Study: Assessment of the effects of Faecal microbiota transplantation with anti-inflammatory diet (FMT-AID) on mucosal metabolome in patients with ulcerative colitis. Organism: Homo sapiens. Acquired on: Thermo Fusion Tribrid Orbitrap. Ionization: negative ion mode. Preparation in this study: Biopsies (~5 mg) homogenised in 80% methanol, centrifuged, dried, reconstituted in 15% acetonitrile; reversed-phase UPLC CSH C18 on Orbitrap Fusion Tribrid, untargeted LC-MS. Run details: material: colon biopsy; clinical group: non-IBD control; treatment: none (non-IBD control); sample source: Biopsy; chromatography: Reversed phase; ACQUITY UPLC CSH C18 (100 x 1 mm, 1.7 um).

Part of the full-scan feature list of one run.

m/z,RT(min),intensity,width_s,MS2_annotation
235.926,3.29,1.2e6,26,
207.931,3.29,6.6e5,26,
96.960,3.40,8.3e5,176,
116.928,3.49,2.5e6,28,
91.004,3.52,1.9e6,26,
174.956,3.52,5.1e5,108,
207.931,3.55,6.9e5,25,
190.929,3.55,4.3e5,91,
235.926,3.58,1.3e6,37,
145.051,3.67,7.6e5,11,
312.096,3.73,6.5e5,10,
89.024,3.76,2.6e6,16,
91.004,3.76,1.9e6,7,
362.052,3.78,1.8e6,51,
207.931,3.78,5.8e5,12,
347.041,3.87,1.0e7,26,Inosine-5'-monophosphate; C10H13N4O8P [M-H]-
369.023,3.87,7.8e5,26,
346.057,3.87,7.4e5,32,3'-AMP; C10H14N5O7P [M-H]-
91.004,3.90,1.8e6,7,
267.074,3.93,2.3e7,7,
116.929,3.93,2.3e6,12,
89.024,3.93,2.2e6,7,
335.062,3.96,1.9e6,11,
615.123,3.96,8.7e5,9,
365.042,3.96,3.2e5,11,
535.156,3.99,5.6e6,7,C20H23N8O10-
330.070,3.99,1.5e6,11,
303.051,3.99,1.4e6,11,
550.167,3.99,1.1e6,7,
557.138,3.99,7.6e5,7,C20H22N8NaO10-
267.068,3.99,4.5e5,7,
411.997,3.99,4.4e5,11,
326.057,3.99,4.3e5,11,
365.051,3.99,3.6e5,11,
267.066,3.99,3.6e5,7,
135.031,3.99,3.5e5,11,
803.238,3.99,3.4e5,7,
571.133,3.99,3.2e5,7,C20H24ClN8O10-
282.085,4.02,5.1e6,7,
131.035,4.05,5.2e5,9,
302.053,4.08,1.5e6,23,C11H12NO9-
320.063,4.11,4.0e6,33,C11H14NO10-
342.046,4.11,6.3e5,24,C11H13NNaO10-
207.078,4.11,5.8e5,9,Kynurenine; C10H12N2O3 [M-H]-
190.051,4.11,4.7e5,9,C10H8NO3-
116.929,4.13,2.4e6,10,
89.025,4.13,2.3e6,10,
429.128,4.19,1.7e6,7,
369.023,4.22,7.2e5,21,
89.024,4.28,2.2e6,38,
116.929,4.31,2.5e6,7,
91.004,4.31,1.9e6,28,
365.137,4.31,8.0e5,7,
346.057,4.31,8.0e5,23,C10H13N5O7P-
190.929,4.31,4.7e5,23,
548.106,4.34,1.2e6,7,
164.072,4.42,2.8e6,9,C9H11NO2 [M-H]-
232.060,4.42,9.5e5,9,C9H11NO2 [M-H+HCOONa]-
474.075,4.42,3.4e5,9,
310.003,4.42,3.2e5,10,
283.069,4.51,6.0e5,10,
91.004,4.60,1.7e6,7,
116.929,4.60,1.5e6,19,
91.004,4.92,1.8e6,28,
286.166,4.94,4.2e5,10,
116.928,5.00,2.0e6,31,
218.104,5.06,3.7e6,7,
286.091,5.06,3.9e5,7,C10H17NNaO7-
91.004,5.21,1.8e6,33,
89.024,5.23,1.5e6,30,
415.232,5.23,3.9e5,9,C17H31N6O6-
572.116,5.26,3.3e5,30,C19H23N7O12P-
235.926,5.29,8.2e5,56,
115.921,5.35,1.0e6,16,
112.986,5.41,1.3e6,61,C2F3O2-
117.056,5.44,7.6e5,9,
116.929,5.47,2.0e6,7,
203.083,5.47,5.3e5,9,C11H11N2O2-
271.071,5.47,4.8e5,9,C12H12N2NaO4-
145.051,5.49,8.9e5,7,
116.928,5.52,2.2e6,9,
382.101,5.52,3.7e5,14,S-N6-succinyladenosine; C14H17N5O8 [M-H]-
91.004,5.61,1.8e6,21,
186.056,5.61,1.7e6,7,C11H8NO2-
245.130,5.61,7.8e5,7,
142.066,5.61,7.8e5,7,
277.066,5.61,4.8e5,12,C13H13N2O3S-
291.136,5.61,4.1e5,7,C15H19N2O4-
112.986,5.67,1.4e6,7,C2F3O2-
235.926,5.67,8.3e5,23,
240.995,5.67,4.1e5,7,
651.099,5.67,3.2e5,82,
190.051,5.70,3.0e6,9,C10H8NO3-
181.051,5.76,3.5e6,9,
249.039,5.76,3.7e5,9,C10H10NaO6-
116.928,5.87,2.2e6,9,
91.004,5.87,1.7e6,7,
115.921,5.87,1.2e6,9,
179.058,5.90,3.4e6,7,
190.052,5.93,8.4e6,12,C10H8NO3-
253.047,5.93,1.2e6,12,
160.041,5.99,2.5e6,7,C9H6NO2-
204.031,5.99,1.9e6,7,C10H6NO4-
112.986,6.02,1.4e6,14,C2F3O2-
115.921,6.02,1.3e6,19,
416.216,6.10,1.1e6,9,C17H30N5O7-
259.131,6.13,1.1e6,7,gamma-Glutamylleucine; C11H20N2O5 [M-H]-
137.024,6.16,4.0e6,10,
112.986,6.16,1.4e6,9,C2F3O2-
138.056,6.16,3.5e5,9,
276.088,6.22,4.4e5,7,
89.024,6.25,1.3e6,7,
235.926,6.25,8.6e5,69,
289.065,6.28,5.4e5,9,C14H13N2O3S-
91.003,6.30,2.5e6,17,
112.985,6.30,1.8e6,21,C2F3O2-
89.024,6.30,1.4e6,9,
190.928,6.33,4.6e5,193,
565.049,6.33,4.0e5,181,Uridine diphosphate glucose; C15H24N2O17P2 [M-H]-
115.921,6.39,1.6e6,28,
91.003,6.42,2.6e6,9,
112.985,6.42,1.8e6,7,
89.024,6.42,1.4e6,21,
91.003,6.48,2.5e6,9,
112.985,6.48,1.8e6,7,
174.956,6.51,9.1e5,252,
293.114,6.51,3.7e5,9,
221.947,6.56,6.0e5,209,
116.928,6.65,2.7e6,99,
89.024,6.65,1.2e6,7,
121.029,6.71,5.9e5,10,
650.792,6.77,3.3e5,9,
146.966,6.91,5.4e5,115,
159.066,6.91,4.0e5,7,
235.926,6.97,7.2e5,14,
188.093,6.97,3.2e5,10,
91.003,7.00,1.9e6,24,
394.162,7.26,3.6e5,10,C18H24N3O7-
115.920,7.43,1.9e6,9,
131.071,7.46,7.3e5,14,
116.928,7.52,2.5e6,7,
91.003,7.58,1.8e6,14,
186.113,7.61,3.5e5,7,
91.003,7.66,1.8e6,7,
165.055,7.78,3.2e6,9,
116.928,7.78,2.5e6,14,
219.031,7.87,2.8e6,12,
183.066,7.90,1.0e6,7,C9H11O4-
724.326,7.90,4.1e5,7,
173.082,7.93,1.8e6,7,C8H13O4-
449.205,7.93,1.3e6,7,C21H29N4O7-
165.019,7.93,4.6e5,65,
202.108,7.98,1.9e6,9,C9H16NO4-
138.019,7.98,7.6e5,7,
115.921,8.04,2.4e6,11,
116.928,8.07,2.7e6,9,
515.284,8.13,5.6e5,7,C22H39N6O8-
236.093,8.19,6.0e5,12,
152.043,8.19,3.6e5,7,
255.087,8.22,3.9e5,7,C12H15O6-
171.066,8.25,8.0e5,17,C8H11O4-
343.140,8.25,4.1e5,9,
261.015,8.25,3.7e5,5,
261.134,8.25,3.1e5,9,
116.928,8.28,2.7e6,10,
115.921,8.28,2.7e6,16,
130.944,8.45,8.8e5,7,
193.050,8.45,8.2e5,7,
187.097,8.48,4.9e6,7,C9H16O4 [M-H]-
209.079,8.48,5.6e5,7,C9H14NaO4-
91.003,8.54,1.6e6,24,
382.068,8.54,7.3e5,5,Pantoprazole; C16H15F2N3O4S [M-H]-
145.087,8.57,7.3e5,7,
359.125,8.57,6.1e5,7,C18H19N2O6-
130.944,8.60,1.1e6,12,
398.063,8.62,7.7e5,7,
116.928,8.65,3.0e6,31,
214.145,8.68,4.0e5,7,
117.928,8.68,3.5e5,50,
91.004,8.71,1.4e6,10,
165.055,8.74,1.7e6,7,
137.024,8.74,7.4e5,33,
100.933,8.80,1.1e6,14,
159.102,8.80,3.6e5,7,
405.192,8.86,7.2e5,7,Cortisone; C21H28O5 [M+HCOO]-
422.183,8.86,5.9e5,7,
491.138,8.86,4.7e5,7,
201.113,8.88,7.3e5,7,
130.944,8.97,1.4e6,31,
116.928,9.00,3.0e6,23,
228.160,9.00,5.0e5,5,C12H22NO3-
100.934,9.03,1.3e6,7,
172.991,9.06,5.3e5,35,C6H6O4S [M-H]-
183.102,9.09,3.7e5,9,
115.921,9.12,4.1e6,12,
100.933,9.12,1.4e6,9,
179.071,9.15,1.9e6,7,
130.944,9.15,1.3e6,16,
251.093,9.15,5.1e5,7,C13H15O5-
144.923,9.15,4.6e5,132,
134.894,9.15,4.5e5,54,
293.050,9.20,8.9e5,7,
215.129,9.20,4.2e5,7,C11H19O4-
225.062,9.23,8.3e5,12,
221.082,9.23,8.2e5,10,
243.062,9.23,5.6e5,10,
289.069,9.23,4.3e5,9,
124.007,9.23,4.1e5,9,
160.842,9.26,2.5e6,10,
162.839,9.26,2.3e6,10,
170.871,9.26,1.1e6,10,
190.928,9.26,1.1e6,23,
126.881,9.26,8.5e5,10,
180.900,9.26,7.6e5,10,
146.938,9.26,6.4e5,23,
187.861,9.26,5.3e5,16,
128.878,9.26,5.3e5,10,
136.910,9.26,4.2e5,10,
189.858,9.26,3.4e5,16,
242.176,9.29,5.1e6,7,C13H24NO3-
310.164,9.29,6.6e5,7,C14H25NNaO5-
349.203,9.29,5.6e5,10,
193.087,9.32,1.4e6,7,
313.120,9.32,8.5e5,9,
390.250,9.32,8.4e5,5,C19H36NO7-
369.229,9.32,3.6e5,16,TXB2; C20H34O6 [M-H]-
419.206,9.38,1.6e6,7,
414.214,9.38,1.4e6,5,
660.169,9.38,1.2e6,9,
207.103,9.38,8.3e5,9,
387.195,9.38,7.5e5,7,
251.093,9.38,6.1e5,9,
329.234,9.38,3.4e5,10,
239.093,9.38,3.2e5,7,C12H15O5-
351.218,9.41,1.1e7,7,
333.208,9.41,7.4e5,7,
451.144,9.41,6.2e5,7,
315.197,9.41,4.3e5,7,
353.234,9.43,1.8e6,7,C20H33O5-
420.252,9.49,4.7e7,9,
374.245,9.49,9.1e6,7,
115.921,9.49,3.0e6,25,
506.197,9.49,1.4e6,9,
410.223,9.52,3.1e6,7,
437.241,9.52,3.1e6,9,
130.944,9.52,2.8e6,34,
187.134,9.52,3.7e5,7,C10H19O3-
375.053,9.55,8.6e5,5,
329.047,9.55,5.3e5,5,
207.139,9.55,3.1e5,7,C13H19O2-
668.430,9.58,5.0e5,5,
293.176,9.61,1.5e7,7,
568.363,9.61,1.2e7,16,
309.171,9.61,2.1e6,7,C17H25O5-
236.106,9.61,1.1e6,7,
239.129,9.61,8.0e5,7,C13H19O4-
587.360,9.61,7.4e5,5,C34H51O8-
361.164,9.61,6.6e5,7,
221.155,9.61,4.8e5,7,
448.308,9.61,4.8e5,9,C26H42NO5-
558.335,9.61,4.6e5,12,
636.351,9.61,4.3e5,14,
329.153,9.61,4.2e5,7,
450.300,9.64,2.7e6,14,C22H45NO6P-
333.208,9.64,9.6e5,9,
243.160,9.67,1.0e6,9,Brassylic acid; C13H24O4 [M-H]-
395.245,9.70,1.2e6,5,C22H35O6-
459.204,9.70,7.4e5,5,
379.250,9.70,5.3e5,7,1a;1b-dihomo-PGE2 (LMFA03010155); C22H36O5 [M-H]-
327.234,9.73,7.5e6,16,C22H31O2-
187.134,9.73,1.7e6,9,C10H19O3-
227.165,9.73,3.4e5,7,
194.082,9.76,1.1e6,7,
435.251,9.79,1.7e7,7,C23H35N2O6-
471.228,9.79,2.9e6,5,C23H36ClN2O6-
498.247,9.79,7.6e5,5,
231.160,9.79,3.9e5,9,
291.161,9.79,3.5e5,7,C17H23O4-
480.311,9.82,4.2e7,18,
580.236,9.82,5.2e5,18,
548.298,9.85,1.2e6,21,
433.235,9.85,8.8e5,7,
488.315,9.85,6.3e5,18,
429.107,9.85,5.2e5,9,
439.135,9.85,4.1e5,9,
449.164,9.85,3.5e5,11,
390.241,9.88,1.4e6,7,C21H32N3O4-
304.229,9.88,3.1e5,11,
303.234,9.91,7.1e7,14,
403.159,9.91,1.2e6,14,
607.475,9.91,1.0e6,12,C40H63O4-
267.114,9.91,9.2e5,7,C16H15N2O2-
464.303,9.94,5.2e6,11,
303.226,9.94,6.2e5,12,
371.221,9.97,1.9e6,16,
339.210,9.97,6.7e5,14,
439.209,9.97,3.1e5,14,
266.104,10.00,5.6e6,7,
311.223,10.00,5.1e5,13,
115.921,10.03,5.9e6,20,
116.928,10.03,3.9e6,7,
277.181,10.03,1.9e6,7,C17H25O3-
311.169,10.03,1.7e6,48,C17H27O3S-
172.991,10.03,1.4e6,34,
259.029,10.03,1.3e6,48,C10H11O6S-
297.154,10.03,1.2e6,48,C16H25O3S-
325.185,10.03,1.1e6,81,C18H29O3S-
215.165,10.03,6.0e5,9,C12H23O3-
265.148,10.03,3.9e5,48,
279.233,10.06,8.1e6,11,
112.986,10.06,1.9e6,42,C2F3O2-
379.159,10.06,1.4e6,13,
398.133,10.06,6.7e5,11,
313.239,10.06,4.3e5,14,
279.197,10.09,2.3e6,7,
452.315,10.09,4.8e5,11,C22H47NO6P-
520.378,10.12,3.6e5,23,C27H55NO6P-
343.250,10.15,4.3e5,9,
453.287,10.17,3.5e6,7,C25H41O7-
594.379,10.17,3.3e6,11,LPC 20:1; C28H56NO7P [M+HCOO]-
407.281,10.17,2.3e6,7,
475.269,10.17,5.0e5,7,
277.145,10.20,8.2e5,10,
448.308,10.23,2.4e6,12,C26H42NO5-
281.213,10.23,4.2e5,7,
506.326,10.26,7.5e6,10,
317.213,10.26,5.6e5,9,
574.314,10.26,4.4e5,10,
315.255,10.26,3.5e5,9,C18H35O4-
269.213,10.32,1.2e6,11,C16H29O3-
241.181,10.32,4.5e5,7,
536.373,10.32,3.8e5,16,LPE 22:0; C27H56NO7P [M-H]-
529.281,10.35,3.1e5,7,
295.228,10.41,1.2e7,7,C18H31O3-
481.365,10.41,1.6e6,7,
271.228,10.41,1.5e6,12,C16H31O3-
567.312,10.41,1.2e6,7,
363.216,10.41,8.4e5,7,C19H32NaO5-
346.145,10.41,5.2e5,7,C22H20NO3-
498.356,10.41,4.4e5,7,
116.928,10.44,3.5e6,25,
250.145,10.44,1.4e6,7,
293.213,10.44,7.4e5,11,
291.161,10.44,3.5e5,12,C17H23O4-
329.249,10.47,9.2e6,11,C22H33O2-
130.944,10.47,3.1e6,9,
319.228,10.47,2.1e6,11,
276.161,10.47,1.3e6,9,
397.237,10.47,4.3e5,11,
498.264,10.50,4.9e6,7,
512.300,10.50,1.3e6,7,LPC 14:0; C22H46NO7P [M+HCOO]-
474.264,10.50,1.0e6,9,LPE 18:3; C23H42NO7P [M-H]-
343.228,10.50,4.9e5,7,
311.223,10.50,4.0e5,9,
655.362,10.50,3.4e5,7,C36H51N2O9-
243.197,10.53,3.5e5,7,
424.248,10.53,3.2e5,7,
450.264,10.55,1.8e6,7,
562.316,10.55,3.2e5,9,LPC 18:3; C26H48NO7P [M+HCOO]-
437.292,10.58,4.5e6,7,
459.274,10.58,5.0e5,7,C25H40NaO6-
546.394,10.58,3.2e5,10,C29H57NO6P-
297.244,10.61,2.1e6,9,
391.286,10.61,1.8e6,9,
347.172,10.61,1.2e6,7,
345.244,10.61,5.0e5,7,
321.244,10.61,4.8e5,9,
492.347,10.64,2.9e6,16,C25H51NO6P-
532.303,10.64,1.1e6,9,
564.241,10.64,6.5e5,9,
464.316,10.67,3.5e7,9,C23H47NO6P-
538.316,10.67,8.0e5,9,
551.386,10.67,6.4e5,5,Antioxidant 1024; C34H52N2O4 [M-H]-
447.093,10.67,5.0e5,5,
305.249,10.70,5.5e6,9,
130.944,10.70,3.9e6,12,
405.175,10.70,7.2e5,9,
115.921,10.73,7.5e6,23,
524.279,10.73,3.2e6,12,LPE 22:6; C27H44NO7P [M-H]-
255.233,10.73,2.6e6,9,
355.159,10.73,2.0e6,9,
134.895,10.73,7.9e5,12,
500.279,10.76,1.8e7,9,
476.279,10.76,8.5e6,14,LPE 18:2; C23H44NO7P [M-H]-
329.249,10.76,4.4e6,9,
116.928,10.76,3.6e6,9,
568.267,10.76,6.3e5,9,
526.315,10.79,3.4e5,7,
299.260,10.82,6.4e6,9,
711.424,10.82,1.4e6,7,
588.332,10.82,9.5e5,14,LPC 20:4; C28H50NO7P [M+HCOO]-
435.251,10.82,7.1e5,7,C23H35N2O6-
747.401,10.82,3.9e5,5,
323.260,10.82,3.8e5,7,
367.247,10.82,3.4e5,7,
554.384,10.82,3.1e5,9,
564.332,10.85,4.5e6,7,LPC 18:2; C26H50NO7P [M+HCOO]-
529.281,10.85,2.0e6,7,
528.274,10.88,7.3e5,7,
526.295,10.91,6.6e6,7,LPE 22:5; C27H46NO7P [M-H]-
